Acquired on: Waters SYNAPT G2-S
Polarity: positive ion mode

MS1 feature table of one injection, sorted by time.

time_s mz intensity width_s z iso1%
25 331.214 1.8e3 26 - -
33 416.374 1.5e3 17 - -
36 393.209 1.9e3 26 - -
39 628.499 1.6e3 23 - -
45 393.311 2.3e3 23 - -
48 372.184 1.7e3 17 - -
51 231.251 2.5e3 43 - -
54 527.390 1.8e3 14 - -
57 405.261 1.8e3 23 - -
62 469.293 1.9e3 20 - -
62 467.300 1.9e3 23 - -
65 570.913 1.6e3 29 - -
68 596.375 1.9e3 26 - -
68 761.467 1.6e3 32 - -
71 481.296 2.0e3 29 - -
71 964.582 1.7e3 15 - -
74 124.076 1.7e3 46 - -
77 628.499 2.4e3 23 - -
77 442.192 1.8e3 24 - -
77 483.366 1.6e3 29 - -
80 503.319 2.0e3 29 - -
80 319.226 1.9e3 84 - -
83 309.279 2.4e3 29 - -
86 152.989 2.1e3 46 - -
86 385.235 2.1e3 32 - -
86 352.253 1.8e3 26 - -
97 171.118 2.1e3 47 - -
100 668.982 2.4e3 67 - -
100 1185.849 2.0e3 29 - -
103 877.666 1.8e3 29 - -
106 836.590 2.0e3 35 - -
112 400.378 4.6e3 23 - -
115 548.899 2.6e3 78 - -
115 416.373 2.0e3 17 - -
115 285.295 1.9e3 46 - -
120 858.100 2.0e3 38 - -
126 266.172 2.4e3 93 - -
129 921.691 2.2e3 73 - -
129 534.387 2.1e3 66 - -
129 327.078 2.1e3 15 - -
